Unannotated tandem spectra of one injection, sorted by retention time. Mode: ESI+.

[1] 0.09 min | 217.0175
59.059 5
71.949 5
83.046 4
97.988 10
98.971 100
111.040 5
118.081 5
129.063 4
130.899 4
155.067 6
157.014 21
158.006 64
158.989 5
173.070 12
175.027 7
175.984 5
176.015 9
199.085 5

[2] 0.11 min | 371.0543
59.062 68
88.942 6
116.967 36
129.055 11
195.036 59
204.983 14
232.984 20
241.180 8
264.914 8
268.266 13
268.954 13
292.998 8
308.958 9
310.993 12
329.007 27
353.047 20
354.221 6
371.054 100

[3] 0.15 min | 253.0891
59.062 32
88.937 3
114.954 3
116.968 70
134.978 5
152.990 2
195.035 100
253.090 12

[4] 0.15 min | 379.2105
98.978 3
149.023 8
154.932 11
172.943 10
196.943 9
212.974 3
214.953 100
232.970 4
256.966 20
256.992 11
258.959 30
274.932 9
274.975 4
275.018 6
296.958 5
318.930 4
318.979 5
319.007 16

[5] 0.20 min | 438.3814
59.061 5
89.056 15
125.092 1
127.112 3
133.080 20
149.015 6
151.090 3
177.101 5
195.028 4
195.112 2
232.975 4
239.138 100
255.969 4
256.953 23
257.956 16
403.234 5
421.233 1
421.336 52

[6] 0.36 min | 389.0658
71.036 3
88.060 4
114.948 2
116.963 33
134.972 4
152.982 2
177.035 77
194.061 2
195.027 100
230.033 6
232.971 2
283.036 21
284.092 1
302.105 3
336.036 10
371.039 22
372.214 8

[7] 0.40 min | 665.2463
112.898 6
292.876 10
294.873 8
298.105 6
315.098 17
315.127 11
315.142 14
333.099 6
443.143 17
443.174 5
529.209 21
587.217 16
605.238 18
605.257 7
629.226 14
647.226 19
647.253 11
665.252 100

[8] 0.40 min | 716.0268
112.894 84
136.940 39
268.838 21
270.825 26
292.878 100
294.868 55
294.886 28
308.848 39
316.917 28
316.929 38
320.718 23
332.900 31
448.810 32
480.948 33
519.833 54
558.656 20
617.853 27
680.657 22

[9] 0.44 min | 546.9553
112.896 58
136.940 63
202.973 31
218.942 42
268.829 31
284.813 18
284.972 62
292.873 93
300.941 59
316.923 19
366.816 18
448.807 46
448.964 19
464.941 30
464.966 46
465.036 18
530.200 38
546.955 100

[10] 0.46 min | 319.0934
94.932 5
112.897 1
122.923 2
136.937 28
138.937 33
160.902 2
176.871 2
206.121 2
213.100 1
218.943 8
220.900 2
220.912 1
220.943 19
234.913 1
236.917 13
274.901 1
274.914 3
319.095 100

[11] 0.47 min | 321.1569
96.928 8
136.939 4
138.940 17
140.939 3
163.008 15
176.876 7
216.996 5
220.899 5
220.954 11
229.044 4
239.001 15
239.179 4
243.047 4
244.801 4
275.008 42
276.904 6
303.010 28
321.158 100

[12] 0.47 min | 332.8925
114.893 5
136.940 100
213.060 6
234.918 66
272.947 11
332.892 19

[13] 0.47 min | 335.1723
94.929 3
112.896 2
136.940 18
138.940 17
154.927 1
176.867 2
176.879 4
234.915 11
236.915 21
252.918 3
301.113 2
301.140 2
335.174 100

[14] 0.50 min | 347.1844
59.062 22
127.990 12
136.975 25
138.989 9
185.041 11
198.014 11
226.072 8
241.029 25
256.023 23
259.048 19
265.051 9
265.066 47
285.021 100
302.760 19
303.024 19
303.038 65
315.133 9
329.030 36

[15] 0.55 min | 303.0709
127.009 1
179.018 4
193.089 6
205.071 2
218.053 2
221.080 2
230.057 5
241.037 2
255.068 2
256.248 2
257.065 100
285.061 19
303.071 43

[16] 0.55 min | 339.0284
83.086 3
98.978 16
100.114 21
158.984 7
158.999 19
219.021 11
219.057 3
222.186 5
226.125 9
256.965 14
278.938 7
278.954 12
278.978 9
279.080 6
279.969 4
321.249 6
322.239 14
339.029 100

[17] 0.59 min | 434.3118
59.063 8
107.087 3
108.090 2
119.086 37
120.089 26
121.093 6
129.054 2
135.081 14
136.084 11
137.085 5
147.066 2
281.133 2
282.140 4
283.144 7
399.201 2
416.218 3
417.217 100
434.313 51

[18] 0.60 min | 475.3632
59.063 19
60.066 3
83.090 1
100.113 7
135.081 1
292.205 2
293.182 2
302.189 3
376.256 89
475.363 100

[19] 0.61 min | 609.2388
116.968 11
134.978 2
152.990 1
195.036 100
609.237 36

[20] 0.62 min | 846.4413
119.086 12
135.081 4
281.139 8
295.117 2
397.201 2
413.892 1
415.211 100
432.238 43
846.439 16

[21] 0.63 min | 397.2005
55.060 2
69.035 4
94.070 3
115.055 4
117.072 6
119.084 86
133.067 4
149.018 11
150.022 2
150.030 2
171.123 11
256.962 10
327.968 7
336.971 3
337.117 7
380.234 4
380.261 11
397.196 100

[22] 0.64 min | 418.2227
81.034 4
107.082 3
108.087 4
119.085 61
120.090 54
121.091 13
121.105 4
134.070 3
137.091 4
256.954 4
267.116 5
383.218 11
383.266 5
401.180 7
401.199 23
401.253 4
401.307 7
418.223 100

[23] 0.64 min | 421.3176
153.070 2
257.003 4
287.144 2
292.210 2
293.177 1
293.191 4
302.181 3
302.197 3
376.258 100
421.321 40

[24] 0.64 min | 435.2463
59.063 4
107.087 2
108.089 3
119.085 20
120.089 19
121.093 6
135.080 9
136.083 6
137.087 4
147.064 2
229.003 3
282.137 3
283.153 2
284.147 5
298.116 2
417.206 3
418.217 100
435.243 12

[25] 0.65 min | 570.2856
116.969 17
133.082 5
156.073 4
156.094 2
156.111 3
156.138 4
195.036 89
371.224 6
376.260 4
425.295 5
454.153 3
499.368 4
553.403 1
553.451 4
570.284 100

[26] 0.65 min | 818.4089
105.070 2
119.085 16
135.082 2
281.145 3
387.180 34
404.203 13
415.212 100
432.235 53
453.165 2
637.416 2
818.410 16

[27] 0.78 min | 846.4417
119.086 10
135.081 3
281.139 6
295.117 1
397.199 2
415.211 100
432.238 30
846.440 11

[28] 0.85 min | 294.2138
57.072 3
116.969 4
125.060 3
133.101 2
137.060 16
147.117 1
151.112 3
161.097 1
165.054 19
175.111 4
179.106 2
193.123 10
195.036 10
203.106 1
221.118 100
277.180 39

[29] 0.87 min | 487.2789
59.064 15
73.078 3
100.112 3
116.972 1
137.088 1
232.979 3
259.092 1
324.919 2
339.040 2
427.015 4
427.027 1
427.210 2
452.332 1
469.317 3
487.284 100

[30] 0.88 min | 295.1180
57.072 4
116.967 16
125.062 4
133.105 4
137.059 9
138.063 6
161.095 4
165.057 7
166.058 11
176.116 6
194.124 9
195.035 27
196.040 10
221.118 39
222.120 100
237.084 19
278.181 42
295.122 7

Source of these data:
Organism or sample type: Homo sapiens
Material: fasted plasma
Clinical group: bipolar disorder (type I)
Method: positive mode QTOF
Project: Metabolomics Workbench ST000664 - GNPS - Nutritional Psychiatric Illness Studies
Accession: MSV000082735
